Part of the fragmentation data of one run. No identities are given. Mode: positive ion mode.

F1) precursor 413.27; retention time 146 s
204.933, 141; 214.918, 139; 216.951, 292; 232.928, 1000; 234.961, 475; 250.938, 862; 301.141, 124; 362.887, 123;
404.899, 195; 413.266, 481

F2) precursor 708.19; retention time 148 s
158.964, 312; 220.934, 559; 226.951, 298; 272.943, 261; 288.921, 1000; 334.915, 236; 350.892, 503; 418.879, 354;
458.856, 279; 476.869, 202

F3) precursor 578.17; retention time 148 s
90.977, 1000; 204.957, 285; 220.934, 809; 282.904, 477; 284.937, 261; 288.921, 771; 300.915, 268; 304.895, 241;
334.914, 467; 350.891, 723

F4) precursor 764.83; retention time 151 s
158.964, 44; 220.934, 84; 226.951, 104; 288.921, 1000; 289.924, 42; 356.909, 128; 424.896, 204; 486.867, 33

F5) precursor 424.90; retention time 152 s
90.977, 662; 158.964, 27; 220.934, 1000; 221.937, 41; 288.921, 293

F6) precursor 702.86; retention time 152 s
158.964, 135; 226.951, 1000; 227.954, 34; 294.938, 56; 362.925, 197; 430.913, 56

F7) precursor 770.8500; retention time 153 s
90.977, 97; 158.964, 148; 226.951, 1000; 227.954, 38; 294.938, 47; 362.926, 140; 430.913, 30

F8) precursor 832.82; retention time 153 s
90.977, 84; 158.964, 61; 220.934, 73; 226.951, 128; 242.925, 25; 288.921, 1000; 289.925, 49; 356.909, 110;
424.896, 118

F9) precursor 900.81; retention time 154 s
90.977, 88; 158.964, 75; 220.934, 55; 226.951, 164; 242.925, 34; 288.921, 1000; 289.925, 41; 356.909, 167;
424.896, 258

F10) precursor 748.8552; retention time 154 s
90.977, 252; 158.964, 292; 204.956, 30; 226.951, 1000; 227.955, 26; 272.944, 492; 273.945, 88; 288.921, 22;
340.931, 118; 408.918, 57

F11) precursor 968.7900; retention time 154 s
158.964, 52; 220.934, 73; 226.951, 177; 288.921, 954; 289.925, 44; 356.909, 241; 424.896, 1000; 425.899, 71;
492.883, 204; 560.871, 83

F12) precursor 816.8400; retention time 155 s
158.964, 162; 226.951, 1000; 272.944, 435; 273.945, 71; 340.931, 192; 362.925, 125; 408.919, 305; 409.920, 63;
430.913, 40; 476.906, 36

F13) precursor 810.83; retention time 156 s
158.963, 43; 220.934, 118; 226.951, 125; 288.921, 1000; 289.925, 43; 334.914, 43; 356.908, 74; 402.901, 145;
424.896, 118; 470.889, 64

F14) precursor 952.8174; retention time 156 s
90.977, 126; 158.964, 149; 226.951, 1000; 272.944, 294; 273.945, 51; 340.931, 130; 362.925, 148; 408.918, 237;
409.920, 51; 430.913, 38

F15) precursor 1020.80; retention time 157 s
90.977, 128; 158.964, 153; 226.951, 1000; 272.944, 234; 340.931, 144; 362.926, 208; 408.918, 332; 409.919, 60;
430.913, 91; 476.906, 44

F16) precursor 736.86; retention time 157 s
158.964, 321; 226.951, 1000; 227.954, 40; 288.921, 38; 294.938, 76; 362.925, 419; 430.913, 395; 431.916, 33;
498.900, 85; 566.888, 49

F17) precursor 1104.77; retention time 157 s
90.977, 186; 158.964, 180; 226.951, 370; 242.925, 78; 288.921, 925; 356.908, 252; 424.896, 1000; 425.899, 67;
492.883, 216; 560.871, 64

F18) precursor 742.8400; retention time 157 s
90.977, 188; 106.951, 42; 158.964, 75; 220.934, 216; 226.951, 162; 242.925, 52; 288.921, 1000; 304.894, 38;
334.914, 81; 402.901, 77

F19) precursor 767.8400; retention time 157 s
158.964, 438; 220.934, 99; 226.951, 1000; 288.921, 810; 356.908, 143; 362.925, 222; 424.896, 644; 430.913, 173;
492.883, 240; 560.870, 164

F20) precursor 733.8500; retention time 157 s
158.964, 429; 220.934, 105; 226.951, 1000; 288.921, 821; 356.908, 166; 362.925, 206; 424.896, 624; 430.913, 142;
492.883, 198; 560.871, 126

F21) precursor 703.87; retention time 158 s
158.964, 161; 226.951, 1000; 227.954, 50; 294.938, 58; 362.925, 200; 430.913, 77

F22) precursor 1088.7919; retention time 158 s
90.977, 198; 158.964, 207; 226.951, 1000; 272.944, 209; 340.931, 141; 362.925, 324; 408.918, 429; 409.920, 75;
430.913, 160; 476.906, 80

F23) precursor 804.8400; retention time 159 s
158.964, 311; 226.951, 1000; 227.954, 33; 294.938, 76; 362.925, 476; 430.913, 547; 431.916, 41; 498.901, 163;
566.889, 115; 634.878, 42

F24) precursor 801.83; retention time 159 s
158.964, 433; 226.951, 1000; 288.921, 471; 362.925, 248; 424.896, 499; 430.912, 167; 491.060, 112; 492.883, 203;
559.047, 319; 560.875, 157

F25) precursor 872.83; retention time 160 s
158.964, 412; 226.951, 1000; 362.926, 314; 430.913, 420; 498.902, 136; 566.899, 116; 632.990, 99; 700.977, 131;
768.966, 213; 836.955, 188

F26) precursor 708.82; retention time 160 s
90.977, 117; 106.951, 22; 158.964, 86; 164.920, 32; 226.951, 43; 232.907, 287; 300.895, 1000; 301.896, 28;
368.882, 503; 436.868, 143

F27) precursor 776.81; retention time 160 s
90.977, 162; 158.964, 123; 226.951, 94; 232.908, 211; 242.925, 32; 300.895, 1000; 301.897, 33; 368.882, 728;
369.883, 35; 436.869, 385

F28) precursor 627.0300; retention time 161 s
90.977, 98; 158.964, 82; 218.919, 53; 226.951, 134; 288.921, 23; 491.059, 1000; 492.062, 164; 559.046, 69

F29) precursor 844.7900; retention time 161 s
90.977, 274; 158.964, 219; 226.951, 291; 232.897, 103; 232.907, 102; 242.924, 160; 300.895, 1000; 368.882, 922;
436.869, 703; 504.857, 182

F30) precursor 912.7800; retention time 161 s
90.977, 693; 158.964, 565; 216.922, 255; 226.951, 850; 232.898, 227; 242.925, 303; 300.895, 682; 368.881, 1000;
436.869, 990; 504.858, 367

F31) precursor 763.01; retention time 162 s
90.977, 298; 158.964, 360; 216.922, 163; 218.919, 378; 226.951, 1000; 227.954, 103; 354.896, 178; 491.059, 777;
492.063, 93; 559.045, 331

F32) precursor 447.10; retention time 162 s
106.951, 64; 174.938, 60; 226.951, 23; 242.925, 86; 345.100, 37; 357.100, 173; 358.103, 22; 389.089, 38;
403.104, 35; 447.095, 1000

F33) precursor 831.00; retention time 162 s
80.948, 108; 90.977, 366; 158.964, 318; 216.923, 262; 218.919, 394; 226.951, 1000; 354.894, 231; 362.927, 114;
491.059, 468; 559.047, 322

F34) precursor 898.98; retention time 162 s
80.948, 189; 90.977, 619; 158.964, 426; 216.923, 357; 218.919, 337; 226.951, 1000; 352.897, 135; 354.894, 252;
491.060, 438; 559.044, 465

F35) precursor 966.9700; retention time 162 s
80.948, 222; 90.977, 633; 158.964, 665; 216.923, 486; 218.919, 321; 226.951, 1000; 354.894, 221; 362.925, 95;
491.059, 288; 559.047, 501

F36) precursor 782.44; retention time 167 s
254.823, 602; 256.820, 875; 258.817, 312; 314.779, 475; 372.737, 592; 374.734, 561; 430.696, 854; 432.693, 1000;
488.656, 334; 490.651, 538

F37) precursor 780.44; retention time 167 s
254.823, 605; 256.820, 702; 312.782, 287; 314.778, 323; 372.737, 523; 428.700, 337; 430.696, 1000; 432.693, 552;
488.654, 469; 490.652, 344

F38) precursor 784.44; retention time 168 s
254.823, 438; 256.820, 1000; 258.817, 533; 314.779, 434; 372.737, 459; 374.734, 607; 430.697, 523; 432.693, 946;
434.690, 645; 490.651, 456

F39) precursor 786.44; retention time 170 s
256.820, 920; 258.817, 1000; 316.776, 529; 374.734, 793; 376.731, 489; 432.692, 927; 434.689, 915; 491.058, 505;
549.018, 505; 551.017, 494

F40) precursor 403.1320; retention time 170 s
169.986, 23; 170.970, 14; 200.053, 13; 244.079, 10; 301.137, 14; 313.137, 15; 345.126, 132; 346.129, 19;
359.142, 19; 403.132, 1000

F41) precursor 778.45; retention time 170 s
196.865, 322; 254.823, 1000; 256.820, 603; 312.783, 348; 370.740, 516; 372.737, 716; 428.700, 791; 430.696, 973;
486.657, 338; 488.655, 546

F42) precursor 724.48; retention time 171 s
254.823, 93; 256.820, 144; 258.817, 66; 372.737, 50; 374.734, 40; 491.059, 560; 492.062, 89; 549.018, 1000;
550.021, 183; 551.015, 273

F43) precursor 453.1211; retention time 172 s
96.922, 43; 98.919, 31; 129.016, 79; 162.112, 22; 185.042, 49; 291.068, 443; 292.071, 46; 347.094, 468;
348.097, 70; 453.120, 1000

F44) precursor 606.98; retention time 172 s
196.865, 87; 197.980, 36; 198.862, 94; 254.823, 147; 256.820, 253; 258.817, 93; 491.059, 1000; 492.062, 160;
549.018, 784; 550.021, 144

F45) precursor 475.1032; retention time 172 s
80.948, 47; 104.993, 25; 122.081, 14; 251.050, 16; 267.044, 17; 313.050, 17; 413.103, 25; 445.092, 168;
446.096, 29; 475.102, 1000

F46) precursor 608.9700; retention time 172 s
198.862, 122; 254.823, 139; 256.820, 326; 258.817, 229; 491.059, 1000; 492.062, 329; 549.018, 448; 550.021, 226;
551.016, 438; 552.018, 86

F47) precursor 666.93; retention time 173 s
196.864, 87; 198.862, 119; 254.823, 117; 256.820, 227; 258.817, 133; 491.059, 1000; 492.063, 264; 549.018, 540;
550.021, 156; 551.015, 267

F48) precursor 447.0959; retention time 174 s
96.922, 92; 98.919, 28; 345.100, 72; 357.100, 334; 358.103, 48; 375.110, 34; 389.089, 70; 401.090, 22;
403.106, 62; 447.095, 1000

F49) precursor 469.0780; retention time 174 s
72.081, 15; 80.948, 31; 198.016, 16; 343.084, 27; 411.071, 115; 412.075, 18; 425.087, 87; 426.090, 15;
441.081, 23; 469.077, 1000

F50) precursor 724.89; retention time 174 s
198.862, 78; 254.823, 148; 256.820, 233; 258.817, 120; 372.736, 79; 491.059, 641; 492.063, 125; 549.018, 1000;
550.022, 255; 551.016, 346

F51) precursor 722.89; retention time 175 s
196.864, 91; 197.981, 98; 198.862, 89; 254.823, 240; 256.820, 280; 372.739, 122; 432.693, 80; 491.059, 504;
549.018, 1000; 550.021, 184

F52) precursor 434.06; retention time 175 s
80.948, 1000; 82.945, 522; 196.865, 210; 198.862, 419; 200.859, 210; 248.081, 320; 249.029, 229; 256.820, 229;
258.817, 229; 302.092, 709

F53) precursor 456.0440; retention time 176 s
222.990, 558; 227.993, 180; 237.005, 596; 253.000, 197; 254.008, 1000; 280.011, 226; 281.055, 203; 284.990, 162;
340.033, 204; 368.063, 459

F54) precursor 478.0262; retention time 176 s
80.948, 281; 132.003, 800; 160.034, 616; 295.034, 340; 318.024, 269; 319.980, 1000; 333.011, 282; 347.027, 452;
406.005, 322; 434.035, 356

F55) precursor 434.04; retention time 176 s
80.948, 895; 82.945, 466; 187.053, 273; 198.862, 389; 205.039, 268; 248.081, 459; 249.029, 323; 256.820, 223;
258.102, 256; 302.092, 1000

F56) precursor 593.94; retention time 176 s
80.948, 161; 160.034, 133; 218.056, 137; 319.978, 174; 347.028, 158; 375.993, 250; 406.005, 225; 434.035, 1000;
475.101, 155; 491.995, 154

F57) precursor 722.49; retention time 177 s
196.865, 160; 197.980, 219; 218.056, 239; 254.823, 473; 256.820, 566; 313.897, 167; 372.738, 199; 434.036, 206;
491.059, 655; 549.018, 1000

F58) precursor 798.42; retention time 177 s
159.028, 531; 218.057, 1000; 240.041, 575; 256.820, 542; 272.794, 536; 413.914, 593; 446.669, 708; 448.667, 646;
491.055, 761; 549.018, 519

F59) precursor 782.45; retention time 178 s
254.823, 593; 256.820, 989; 258.817, 454; 314.779, 453; 372.737, 617; 374.734, 561; 430.696, 829; 432.693, 1000;
490.652, 620; 549.017, 496

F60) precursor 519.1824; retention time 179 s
80.948, 113; 169.986, 622; 226.068, 113; 240.039, 128; 285.902, 141; 316.100, 214; 429.148, 121; 447.157, 331;
501.170, 130; 519.179, 1000

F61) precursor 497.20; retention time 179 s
80.948, 1000; 82.945, 417; 138.055, 540; 196.865, 540; 198.862, 598; 204.087, 622; 254.823, 596; 256.820, 567;
258.817, 557; 260.814, 318

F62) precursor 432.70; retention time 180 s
80.948, 1000; 82.945, 370; 140.903, 89; 196.865, 282; 198.862, 420; 200.859, 106; 254.823, 109; 256.820, 276;
258.817, 153; 302.092, 169

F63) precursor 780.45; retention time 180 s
254.823, 675; 256.820, 845; 258.817, 336; 314.779, 375; 372.737, 653; 374.734, 389; 430.696, 1000; 432.693, 614;
488.655, 501; 490.651, 465

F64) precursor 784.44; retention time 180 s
254.823, 380; 256.820, 887; 258.817, 564; 314.778, 407; 372.737, 459; 374.734, 603; 430.696, 521; 432.693, 1000;
434.690, 735; 490.651, 496

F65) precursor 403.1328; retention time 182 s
80.948, 14; 112.896, 13; 169.986, 168; 200.053, 12; 301.136, 13; 313.137, 17; 345.126, 121; 346.129, 17;
359.141, 18; 403.132, 1000

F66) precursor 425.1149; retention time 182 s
80.948, 169; 82.945, 51; 189.988, 30; 190.051, 166; 212.008, 45; 273.046, 29; 308.761, 42; 335.118, 111;
367.108, 101; 425.113, 1000

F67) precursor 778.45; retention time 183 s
254.823, 929; 256.820, 1000; 258.817, 421; 372.737, 732; 374.734, 512; 428.700, 538; 430.696, 823; 432.693, 495;
488.655, 586; 490.652, 624

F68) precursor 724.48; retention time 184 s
196.865, 229; 198.862, 273; 254.823, 646; 256.820, 1000; 258.817, 345; 372.738, 318; 374.735, 286; 432.694, 186;
491.060, 271; 549.019, 534

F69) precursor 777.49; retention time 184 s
196.865, 358; 254.823, 1000; 256.820, 824; 370.741, 540; 372.737, 752; 374.734, 350; 428.700, 674; 430.696, 833;
488.654, 583; 490.651, 438

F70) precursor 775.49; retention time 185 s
254.823, 1000; 256.820, 875; 370.741, 551; 372.737, 745; 374.734, 391; 428.700, 699; 430.696, 620; 432.692, 559;
488.655, 677; 490.652, 620

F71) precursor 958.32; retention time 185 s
256.820, 381; 430.697, 705; 432.693, 1000; 434.690, 441; 488.654, 373; 490.651, 709; 548.612, 939; 550.606, 827;
606.569, 399; 608.567, 406

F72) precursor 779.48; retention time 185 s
254.823, 694; 256.820, 695; 314.779, 343; 370.741, 310; 372.737, 676; 428.700, 414; 430.696, 1000; 432.693, 439;
488.655, 500; 490.652, 401

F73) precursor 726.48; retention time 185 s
196.865, 198; 198.862, 284; 254.824, 404; 256.820, 1000; 258.817, 592; 372.739, 286; 374.734, 368; 432.695, 194;
491.055, 182; 549.017, 253

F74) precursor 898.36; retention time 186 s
254.824, 376; 256.821, 450; 374.733, 332; 430.696, 1000; 432.693, 680; 488.656, 511; 490.650, 688; 546.612, 382;
548.611, 620; 550.605, 358

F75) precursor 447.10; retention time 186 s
80.948, 106; 82.945, 75; 96.922, 937; 98.919, 316; 271.964, 118; 345.099, 45; 357.101, 173; 389.090, 37;
411.072, 46; 447.095, 1000

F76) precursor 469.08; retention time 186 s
80.948, 319; 82.945, 151; 174.013, 441; 176.066, 231; 198.017, 147; 231.972, 284; 233.969, 236; 291.928, 217;
411.074, 162; 469.078, 1000

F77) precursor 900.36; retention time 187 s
256.820, 545; 372.738, 262; 374.735, 370; 430.696, 665; 432.693, 1000; 434.692, 549; 490.653, 632; 492.650, 435;
548.610, 487; 550.608, 526

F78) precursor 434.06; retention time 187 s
80.948, 1000; 82.945, 516; 138.906, 82; 140.903, 110; 196.865, 217; 198.862, 408; 200.859, 182; 256.820, 224;
258.817, 198; 302.092, 127

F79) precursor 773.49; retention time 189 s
254.823, 664; 256.820, 558; 372.737, 534; 430.696, 966; 432.693, 1000; 434.690, 480; 488.655, 532; 490.651, 500;
548.611, 474; 550.608, 468

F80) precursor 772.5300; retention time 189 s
254.823, 1000; 256.820, 716; 370.740, 568; 372.737, 626; 428.699, 431; 430.696, 833; 432.693, 857; 486.658, 481;
488.654, 701; 548.610, 363

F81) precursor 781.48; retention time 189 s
254.823, 625; 256.820, 946; 258.817, 396; 314.779, 425; 372.738, 658; 374.734, 564; 430.696, 984; 432.693, 1000;
488.654, 401; 490.651, 620

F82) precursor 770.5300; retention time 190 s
254.823, 622; 256.820, 503; 428.699, 563; 430.695, 1000; 432.694, 532; 486.656, 389; 488.653, 524; 490.652, 669;
546.612, 441; 548.610, 499

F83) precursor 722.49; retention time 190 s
196.865, 338; 198.862, 322; 254.823, 825; 256.820, 1000; 258.819, 268; 368.720, 104; 370.745, 121; 372.739, 402;
374.734, 230; 549.019, 520

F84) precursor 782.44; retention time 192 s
254.823, 558; 256.820, 978; 258.817, 723; 372.738, 669; 374.735, 744; 376.731, 412; 430.696, 832; 432.694, 1000;
434.690, 529; 490.652, 633

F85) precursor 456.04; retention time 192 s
164.920, 406; 222.879, 1000; 222.990, 487; 237.005, 592; 254.008, 830; 280.837, 435; 313.021, 218; 324.074, 218;
340.034, 244; 368.063, 918

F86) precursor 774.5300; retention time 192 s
254.823, 910; 256.820, 947; 370.740, 543; 372.738, 1000; 374.735, 406; 430.696, 790; 432.693, 810; 434.690, 507;
488.655, 911; 490.652, 717

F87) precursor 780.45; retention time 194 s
254.823, 593; 256.820, 1000; 258.817, 578; 372.737, 489; 374.735, 701; 376.733, 335; 430.697, 715; 432.693, 669;
488.653, 379; 490.652, 734

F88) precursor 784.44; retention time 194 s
256.820, 912; 258.817, 792; 316.776, 387; 372.738, 401; 374.734, 740; 376.731, 415; 430.694, 564; 432.694, 1000;
434.690, 843; 490.651, 604

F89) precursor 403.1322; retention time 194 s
80.948, 27; 112.896, 9; 169.985, 175; 170.970, 54; 287.061, 32; 301.137, 8; 345.126, 116; 346.130, 20;
359.142, 21; 403.131, 1000

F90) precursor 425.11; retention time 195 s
80.948, 227; 82.945, 53; 190.051, 156; 212.007, 40; 308.761, 132; 310.758, 34; 335.118, 46; 365.103, 29;
367.108, 33; 425.113, 1000

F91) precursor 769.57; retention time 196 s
254.822, 309; 256.819, 496; 372.736, 343; 428.696, 348; 430.696, 1000; 432.693, 449; 488.652, 467; 490.651, 591;
492.650, 395; 548.613, 307

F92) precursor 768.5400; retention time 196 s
254.824, 369; 256.820, 510; 372.736, 419; 374.736, 263; 428.700, 246; 430.695, 395; 488.654, 478; 490.651, 1000;
546.617, 210; 608.566, 299

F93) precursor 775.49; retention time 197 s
254.823, 397; 256.821, 526; 372.737, 390; 374.735, 411; 430.695, 581; 432.693, 1000; 434.690, 507; 488.654, 533;
490.654, 499; 550.606, 371

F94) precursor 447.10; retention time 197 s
80.948, 36; 96.922, 510; 98.919, 129; 145.048, 23; 271.964, 44; 345.100, 32; 357.099, 152; 411.069, 44;
412.275, 23; 447.095, 1000

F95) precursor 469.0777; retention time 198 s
72.081, 81; 80.027, 65; 80.949, 317; 174.014, 138; 198.017, 106; 231.973, 81; 241.016, 125; 404.980, 76;
411.071, 318; 469.076, 1000

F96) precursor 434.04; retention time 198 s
80.948, 1000; 82.945, 425; 196.865, 217; 198.862, 330; 205.039, 229; 248.081, 366; 249.029, 234; 256.820, 234;
258.817, 214; 302.092, 812

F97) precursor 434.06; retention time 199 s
80.948, 784; 82.945, 404; 187.053, 258; 198.862, 334; 205.039, 282; 248.081, 433; 249.029, 310; 258.101, 221;
302.092, 1000; 303.094, 173

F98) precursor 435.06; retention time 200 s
80.948, 552; 82.945, 236; 187.053, 244; 198.862, 199; 205.039, 249; 248.081, 552; 249.028, 342; 258.103, 208;
302.092, 1000; 303.094, 157

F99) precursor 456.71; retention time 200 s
222.879, 556; 222.990, 620; 237.006, 797; 253.000, 241; 254.009, 1000; 280.838, 249; 281.056, 290; 309.050, 230;
340.033, 359; 368.064, 937

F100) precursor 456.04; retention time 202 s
222.879, 553; 222.990, 527; 237.006, 812; 253.001, 213; 254.008, 1000; 280.010, 252; 280.836, 360; 296.990, 220;
340.034, 317; 368.064, 981

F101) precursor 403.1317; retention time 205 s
164.920, 17; 200.053, 8; 244.079, 13; 299.119, 6; 301.136, 14; 313.137, 15; 345.126, 125; 346.131, 14;
359.142, 22; 403.132, 1000

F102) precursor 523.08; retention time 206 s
74.959, 47; 94.103, 46; 164.923, 46; 253.811, 52; 306.852, 73; 403.132, 1000; 404.135, 245; 425.114, 105;
442.356, 53

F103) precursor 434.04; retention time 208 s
72.082, 146; 187.053, 221; 205.039, 228; 206.047, 121; 230.071, 102; 248.081, 418; 249.029, 327; 258.102, 270;
302.092, 1000; 303.095, 161

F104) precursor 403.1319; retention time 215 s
70.066, 5; 200.052, 12; 244.078, 8; 299.121, 8; 301.136, 13; 313.137, 16; 345.126, 121; 346.130, 18;
359.142, 18; 403.131, 1000

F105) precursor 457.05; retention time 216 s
184.090, 507; 222.988, 193; 237.005, 182; 254.008, 375; 310.115, 1000; 311.117, 203; 324.074, 130; 326.110, 619;
368.063, 385; 398.095, 198

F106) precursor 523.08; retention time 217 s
92.106, 47; 94.095, 26; 403.132, 1000; 404.135, 161; 414.696, 28; 425.113, 197; 459.179, 30

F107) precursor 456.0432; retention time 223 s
92.107, 122; 209.982, 116; 222.990, 392; 237.005, 571; 253.000, 133; 254.008, 1000; 281.055, 245; 310.116, 115;
340.032, 144; 368.064, 388

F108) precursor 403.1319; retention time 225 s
70.066, 6; 200.052, 11; 244.079, 8; 299.120, 8; 301.136, 15; 313.137, 17; 345.126, 111; 346.128, 14;
359.141, 17; 403.131, 1000

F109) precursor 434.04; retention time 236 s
72.081, 164; 187.053, 279; 205.039, 277; 206.047, 133; 207.019, 108; 248.081, 461; 249.029, 340; 258.102, 269;
302.092, 1000; 303.095, 171

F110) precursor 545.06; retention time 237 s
92.100, 68; 126.055, 62; 136.062, 204; 146.081, 53; 174.076, 58; 196.075, 395; 403.132, 1000; 404.137, 206;
419.099, 43; 446.027, 51

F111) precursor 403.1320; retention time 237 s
70.066, 7; 200.052, 13; 244.078, 10; 299.121, 10; 301.136, 14; 313.136, 15; 345.126, 123; 346.130, 18;
359.142, 17; 403.132, 1000

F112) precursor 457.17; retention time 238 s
222.990, 553; 237.005, 658; 253.000, 261; 254.008, 1000; 255.011, 173; 281.056, 260; 324.074, 190; 340.032, 274;
368.064, 969; 369.066, 262

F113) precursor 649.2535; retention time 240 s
92.107, 82; 116.159, 40; 287.122, 206; 289.924, 39; 403.131, 47; 433.944, 46; 511.128, 42; 519.723, 40;
533.947, 47; 649.253, 1000

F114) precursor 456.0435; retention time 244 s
222.990, 516; 237.006, 526; 253.000, 182; 254.008, 1000; 280.011, 287; 281.056, 225; 284.990, 184; 309.050, 165;
340.037, 173; 368.063, 454

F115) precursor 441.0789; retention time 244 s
72.081, 45; 123.982, 40; 165.021, 47; 178.029, 67; 247.964, 36; 251.081, 202; 351.084, 219; 441.079, 1000

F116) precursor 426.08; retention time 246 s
92.106, 146; 152.057, 88; 249.870, 86; 260.739, 92; 264.135, 134; 297.039, 166; 315.049, 1000; 316.052, 126;
335.117, 183; 367.106, 118

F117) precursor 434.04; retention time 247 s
72.081, 167; 187.053, 247; 205.039, 262; 206.047, 136; 207.018, 107; 248.081, 450; 249.029, 321; 258.102, 260;
302.092, 1000; 303.095, 146

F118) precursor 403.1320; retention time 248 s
70.066, 5; 200.053, 10; 244.079, 9; 299.120, 9; 301.136, 12; 313.137, 14; 345.126, 123; 346.130, 16;
359.141, 19; 403.132, 1000

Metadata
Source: Theonella swinhoei
MS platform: Q Exactive
Study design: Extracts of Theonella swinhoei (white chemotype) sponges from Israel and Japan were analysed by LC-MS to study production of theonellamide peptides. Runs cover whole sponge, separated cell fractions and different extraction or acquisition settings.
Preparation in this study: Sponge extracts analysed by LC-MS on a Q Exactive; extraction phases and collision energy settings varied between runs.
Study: Theonella swinhoei (white chemotype)
